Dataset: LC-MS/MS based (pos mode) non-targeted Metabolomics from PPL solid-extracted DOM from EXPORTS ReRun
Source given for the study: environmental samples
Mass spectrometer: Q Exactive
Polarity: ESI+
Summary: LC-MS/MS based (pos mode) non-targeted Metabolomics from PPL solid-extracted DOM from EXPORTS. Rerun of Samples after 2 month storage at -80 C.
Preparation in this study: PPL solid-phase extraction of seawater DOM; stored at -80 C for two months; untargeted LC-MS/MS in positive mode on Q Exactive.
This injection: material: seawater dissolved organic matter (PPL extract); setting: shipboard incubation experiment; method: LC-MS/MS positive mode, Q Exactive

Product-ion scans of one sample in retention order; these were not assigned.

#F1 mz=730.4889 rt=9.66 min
dominant, above 20% of base peak: 74.0971 / 183.1624
intermediate, 5-20%: 147.1853 / 185.1590
minor, below 5%: 172.9239 / 249.7425 / 292.2296 / 369.1843

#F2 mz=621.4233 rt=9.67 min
dominant, above 20% of base peak: 74.0971 / 183.1625
intermediate, 5-20%: 147.1853 / 185.1594 / 219.9288
minor, below 5%: 59.9519 / 129.1428 / 219.9042 / 404.4411 / 515.1048 / 539.2396

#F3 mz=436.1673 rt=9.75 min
dominant, above 20% of base peak: 74.0971
intermediate, 5-20%: 57.0704 / 60.1101 / 70.2871 / 70.9831 / 96.3652 / 136.7843 / 224.5587
minor, below 5%: 64.3141 / 74.6715

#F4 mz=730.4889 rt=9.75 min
dominant, above 20% of base peak: 74.0971 / 183.1625
intermediate, 5-20%: 147.1856 / 185.1591 / 217.9989 / 292.2269
minor, below 5%: 57.0706 / 75.1005 / 303.3373 / 401.2865

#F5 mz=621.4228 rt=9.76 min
dominant, above 20% of base peak: 74.0971 / 183.1623
intermediate, 5-20%: 147.1857 / 185.1594 / 218.0554 / 303.3359
minor, below 5%: 75.1007 / 326.0354 / 341.1736 / 621.4211

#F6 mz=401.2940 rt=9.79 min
dominant, above 20% of base peak: 74.0970 / 218.2468
intermediate, 5-20%: 183.1627 / 343.1323
minor, below 5%: 57.0706 / 61.9839 / 80.9483 / 107.0854 / 181.1017 / 254.0050 / 254.8736 / 303.3165

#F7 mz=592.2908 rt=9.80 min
dominant, above 20% of base peak: 74.0970
intermediate, 5-20%: 57.0705 / 219.9774
minor, below 5%: 206.0938 / 314.8920

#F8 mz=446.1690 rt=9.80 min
dominant, above 20% of base peak: 74.0970
intermediate, 5-20%: 57.0706 / 218.7971
minor, below 5%: 303.3185

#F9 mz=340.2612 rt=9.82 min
dominant, above 20% of base peak: 74.0971 / 98.9846
intermediate, 5-20%: 57.0706
minor, below 5%: 155.0470 / 303.3370

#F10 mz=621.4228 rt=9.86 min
dominant, above 20% of base peak: 74.0971 / 183.1622 / 621.4186
intermediate, 5-20%: 147.1863 / 185.1594 / 221.0259
minor, below 5%: 80.9486 / 95.9712 / 280.0634 / 309.8950 / 493.2560 / 504.0802

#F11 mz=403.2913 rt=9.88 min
dominant, above 20% of base peak: 74.0971 / 375.1691
intermediate, 5-20%: 75.1002 / 343.1319 / 398.1845 / 403.2941
minor, below 5%: 57.0707 / 70.9186 / 98.8610 / 107.0854 / 136.1473 / 183.1618 / 230.8036 / 264.3130 / 327.2338 / 373.1537

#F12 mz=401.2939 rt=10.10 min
dominant, above 20% of base peak: 74.0970 / 343.1320
intermediate, 5-20%: 80.9482 / 105.0339 / 183.1624 / 221.7731
minor, below 5%: 56.9187 / 57.0704 / 90.1202 / 100.0601 / 142.9290 / 151.0744 / 343.0994

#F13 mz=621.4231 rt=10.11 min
dominant, above 20% of base peak: 74.0970 / 183.1626
intermediate, 5-20%: 147.1858 / 185.1599
minor, below 5%: 80.9483 / 142.9428 / 347.3034 / 616.3203

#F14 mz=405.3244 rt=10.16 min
dominant, above 20% of base peak: 74.0970
intermediate, 5-20%: 57.0705 / 140.0378
minor, below 5%: 165.1281 / 166.0684 / 257.8835 / 377.1653

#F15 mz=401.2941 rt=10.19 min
dominant, above 20% of base peak: 74.0971 / 343.1311
intermediate, 5-20%: 183.1622 / 217.0172 / 217.0451 / 303.3156
minor, below 5%: 57.0703 / 80.9483 / 95.0859 / 119.0494 / 147.1856 / 268.9971

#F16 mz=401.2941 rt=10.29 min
dominant, above 20% of base peak: 74.0970 / 217.1182 / 343.1314
intermediate, 5-20%: 80.9482 / 183.1620 / 217.1437 / 303.3301
minor, below 5%: 81.0706 / 150.8341 / 168.8942 / 392.6790

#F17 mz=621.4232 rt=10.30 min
dominant, above 20% of base peak: 74.0970 / 183.1623
intermediate, 5-20%: 147.1857 / 185.1597 / 221.7788
minor, below 5%: 79.9771 / 371.3961 / 511.1761 / 550.5709 / 621.4169

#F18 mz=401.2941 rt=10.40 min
dominant, above 20% of base peak: 74.0971
intermediate, 5-20%: 183.1624 / 217.7798 / 343.1339
minor, below 5%: 57.0707 / 80.9486 / 147.1850 / 255.2062 / 301.6845 / 303.3364 / 340.3999

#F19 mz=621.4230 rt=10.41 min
dominant, above 20% of base peak: 74.0971 / 183.1623
intermediate, 5-20%: 147.1857 / 185.1599 / 621.4155
minor, below 5%: 139.9673 / 153.0521 / 185.1756 / 303.3279 / 409.4113 / 416.7799

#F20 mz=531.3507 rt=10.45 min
dominant, above 20% of base peak: 473.3452 / 531.3472
intermediate, 5-20%: 217.2115
minor, below 5%: 59.0372 / 59.0411 / 59.0446 / 74.0965 / 162.8308 / 167.8085 / 209.7743 / 212.0769 / 303.3102 / 303.3409 / 355.0616 / 476.2817 / 505.2073

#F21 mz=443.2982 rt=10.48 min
dominant, above 20% of base peak: 443.2961
intermediate, 5-20%: 385.1783 / 385.2926
minor, below 5%: 57.0706 / 62.9674 / 74.0971 / 80.9485 / 207.0025 / 257.0985 / 318.0642

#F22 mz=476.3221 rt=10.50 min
dominant, above 20% of base peak: 74.0971 / 218.2566
intermediate, 5-20%: 57.0707 / 80.9486 / 90.0543 / 218.2307 / 219.0532 / 303.3447

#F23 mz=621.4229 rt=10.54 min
dominant, above 20% of base peak: 74.0971 / 183.1625
intermediate, 5-20%: 147.1854 / 185.1597 / 218.1478
minor, below 5%: 57.0708 / 218.1209 / 303.3307 / 621.4259

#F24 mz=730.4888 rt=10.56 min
dominant, above 20% of base peak: 74.0971 / 183.1624
intermediate, 5-20%: 147.1858 / 185.1595
minor, below 5%: 221.1492 / 292.2283 / 294.2260 / 403.2918

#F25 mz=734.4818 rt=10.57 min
dominant, above 20% of base peak: 74.0970 / 183.1623 / 185.1594
intermediate, 5-20%: 80.9482 / 147.1859 / 184.0732
minor, below 5%: 184.1655 / 185.0771 / 294.2236

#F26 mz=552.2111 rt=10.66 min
dominant, above 20% of base peak: 74.0971
intermediate, 5-20%: 57.0707 / 80.9483
minor, below 5%: 192.0973 / 240.1496 / 303.3192

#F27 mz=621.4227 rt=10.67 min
dominant, above 20% of base peak: 74.0971 / 183.1624
intermediate, 5-20%: 147.1857 / 185.1590 / 218.2703
minor, below 5%: 80.9481 / 218.2448

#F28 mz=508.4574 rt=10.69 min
dominant, above 20% of base peak: 74.0970 / 217.2317
intermediate, 5-20%: 57.0706 / 80.9484 / 303.3213
minor, below 5%: 89.0598 / 138.1464 / 295.3452 / 333.9359 / 412.3495

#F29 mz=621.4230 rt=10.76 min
dominant, above 20% of base peak: 74.0971 / 183.1624
intermediate, 5-20%: 147.1851 / 185.1595
minor, below 5%: 303.3349

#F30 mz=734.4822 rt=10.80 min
dominant, above 20% of base peak: 74.0971 / 183.1624 / 185.1595
intermediate, 5-20%: 147.1856 / 217.1693 / 217.1967 / 303.3246
minor, below 5%: 57.0705 / 59.0499 / 75.1004 / 111.0943 / 184.0736 / 229.1521 / 403.2914

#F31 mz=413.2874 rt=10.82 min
dominant, above 20% of base peak: 74.0968 / 102.8990 / 173.0785 / 267.8415 / 303.3403

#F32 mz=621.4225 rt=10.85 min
dominant, above 20% of base peak: 74.0970 / 183.1623 / 340.2700 / 358.2359
intermediate, 5-20%: 147.1856 / 185.1593 / 322.2589 / 340.2252
minor, below 5%: 363.2856 / 381.2530

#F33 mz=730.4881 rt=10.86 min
dominant, above 20% of base peak: 74.0970 / 183.1623
intermediate, 5-20%: 147.1857 / 185.1593 / 292.2279
minor, below 5%: 217.9692 / 294.2251 / 401.2939 / 403.2902

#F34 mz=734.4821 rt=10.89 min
dominant, above 20% of base peak: 74.0971 / 183.1624 / 185.1594
intermediate, 5-20%: 147.1856 / 217.1352
minor, below 5%: 75.1004 / 184.1652 / 186.1624 / 294.2260 / 303.3391

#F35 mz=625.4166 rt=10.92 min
dominant, above 20% of base peak: 74.0971 / 183.1622 / 185.1595
intermediate, 5-20%: 147.1860
minor, below 5%: 75.1003 / 184.1653 / 186.1627 / 303.3023 / 303.3396

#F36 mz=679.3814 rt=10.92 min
dominant, above 20% of base peak: 74.0970 / 132.0552 / 183.1623
intermediate, 5-20%: 96.0785 / 134.0521 / 185.1581 / 205.1437 / 241.1201 / 243.1177 / 350.1852
minor, below 5%: 117.1276 / 129.0896 / 147.1860 / 184.1644 / 352.1852

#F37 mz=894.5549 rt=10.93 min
dominant, above 20% of base peak: 74.0971 / 183.1623 / 185.1596 / 403.2918
intermediate, 5-20%: 147.1854 / 292.2287 / 294.2254 / 401.2941
minor, below 5%: 232.2365 / 405.2902 / 417.3317 / 477.4984 / 486.4041

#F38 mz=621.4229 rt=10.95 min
dominant, above 20% of base peak: 74.0971 / 183.1624
intermediate, 5-20%: 147.1857 / 185.1593

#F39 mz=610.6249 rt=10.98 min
dominant, above 20% of base peak: 74.0971 / 217.9115 / 281.2952 / 282.2793 / 299.3054
intermediate, 5-20%: 303.3262 / 537.5316
minor, below 5%: 57.0705 / 60.0910 / 127.9200 / 144.0423 / 213.0203 / 282.2435 / 414.0803

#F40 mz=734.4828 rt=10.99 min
dominant, above 20% of base peak: 74.0971 / 183.1624 / 185.1595
intermediate, 5-20%: 147.1855
minor, below 5%: 66.0199 / 75.1003 / 145.0496 / 184.1653 / 186.1641 / 294.2253 / 303.3119 / 593.1904 / 690.0202

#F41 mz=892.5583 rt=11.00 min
dominant, above 20% of base peak: 74.0971 / 183.1625 / 217.0188 / 401.2926
intermediate, 5-20%: 147.1856 / 185.1592 / 292.2283 / 303.3426 / 403.2882
minor, below 5%: 441.1705 / 462.0021 / 508.2582

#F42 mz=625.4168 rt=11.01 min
dominant, above 20% of base peak: 74.0971 / 183.1625 / 185.1596
intermediate, 5-20%: 147.1866
minor, below 5%: 75.1004 / 184.1652 / 303.3103 / 303.3431 / 588.1029

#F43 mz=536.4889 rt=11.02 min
dominant, above 20% of base peak: 74.0970
intermediate, 5-20%: 57.0705 / 59.0497 / 75.6128 / 98.4404 / 167.3210 / 203.6004 / 224.6058 / 224.6275
minor, below 5%: 53.6408 / 63.8718 / 93.7791

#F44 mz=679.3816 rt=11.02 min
dominant, above 20% of base peak: 74.0971 / 132.0552
intermediate, 5-20%: 96.0786 / 134.0522 / 183.1623 / 185.1590 / 205.1441 / 219.1083 / 219.1338 / 241.1206 / 350.1858 / 352.1828
minor, below 5%: 57.0706 / 243.1188 / 458.3391 / 539.1588 / 582.0374

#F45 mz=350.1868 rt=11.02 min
dominant, above 20% of base peak: 74.0971 / 132.0552
intermediate, 5-20%: 80.9485 / 96.0790
minor, below 5%: 115.0115 / 143.9350 / 146.1115 / 151.0969 / 158.1436 / 303.3405

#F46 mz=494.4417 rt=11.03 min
dominant, above 20% of base peak: 74.0971
intermediate, 5-20%: 57.0706 / 217.7560 / 217.7814
minor, below 5%: 59.0499 / 201.1205 / 221.7612

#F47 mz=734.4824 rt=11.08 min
dominant, above 20% of base peak: 74.0971 / 183.1622 / 185.1594
intermediate, 5-20%: 147.1857 / 217.2380 / 217.2648
minor, below 5%: 57.0707 / 184.1667 / 277.3077 / 294.2234 / 303.3223 / 350.3925

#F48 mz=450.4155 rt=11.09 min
dominant, above 20% of base peak: 74.0971
intermediate, 5-20%: 57.0706
minor, below 5%: 62.0449 / 303.3221

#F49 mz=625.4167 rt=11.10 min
dominant, above 20% of base peak: 74.0971 / 183.1624 / 185.1594
intermediate, 5-20%: 147.1862 / 303.3379
minor, below 5%: 57.0705 / 75.1001

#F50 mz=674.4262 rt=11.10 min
dominant, above 20% of base peak: 74.0971 / 183.1626
intermediate, 5-20%: 147.1860 / 185.1596 / 303.3205 / 447.7791 / 594.1501
minor, below 5%: 126.8714 / 218.2438 / 308.8003 / 402.2797

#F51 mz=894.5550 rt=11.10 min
dominant, above 20% of base peak: 74.0971 / 183.1626 / 185.1602 / 217.9673 / 403.2918
intermediate, 5-20%: 147.1855 / 190.7790 / 292.2289 / 294.2235 / 401.2937 / 591.8049 / 767.2295

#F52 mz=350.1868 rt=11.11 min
dominant, above 20% of base peak: 74.0971 / 132.0552
intermediate, 5-20%: 80.9483 / 96.0787 / 303.3128 / 303.3478
minor, below 5%: 57.0706 / 65.0964 / 65.9826 / 70.8788 / 337.1367

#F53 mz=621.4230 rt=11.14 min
dominant, above 20% of base peak: 74.0971 / 183.1623
intermediate, 5-20%: 147.1856 / 185.1593

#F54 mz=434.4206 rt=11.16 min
dominant, above 20% of base peak: 74.0971
intermediate, 5-20%: 57.0706
minor, below 5%: 303.3392 / 325.6824

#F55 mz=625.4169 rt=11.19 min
dominant, above 20% of base peak: 74.0971 / 183.1625 / 185.1598
intermediate, 5-20%: 147.1858 / 303.3151
minor, below 5%: 57.0704 / 82.9038 / 194.2069 / 241.2279 / 303.3488 / 527.0953

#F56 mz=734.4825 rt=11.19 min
dominant, above 20% of base peak: 74.0971 / 183.1625 / 185.1591 / 217.7659
intermediate, 5-20%: 147.1857
minor, below 5%: 56.0158 / 148.8594 / 303.3128 / 303.3446

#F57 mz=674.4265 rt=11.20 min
dominant, above 20% of base peak: 74.0970 / 183.1622 / 217.2615
intermediate, 5-20%: 54.0527 / 54.9188 / 147.1860 / 185.1594 / 217.2351 / 303.3157

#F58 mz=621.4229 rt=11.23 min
dominant, above 20% of base peak: 74.0971 / 183.1625
intermediate, 5-20%: 147.1857 / 185.1591
minor, below 5%: 303.3324

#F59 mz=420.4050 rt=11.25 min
dominant, above 20% of base peak: 74.0971
intermediate, 5-20%: 57.0706 / 77.8963 / 80.9483 / 113.0583 / 303.3304

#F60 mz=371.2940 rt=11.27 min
dominant, above 20% of base peak: 74.0971 / 218.1413
intermediate, 5-20%: 57.0705 / 80.9483
minor, below 5%: 153.0498 / 239.0277 / 313.3435
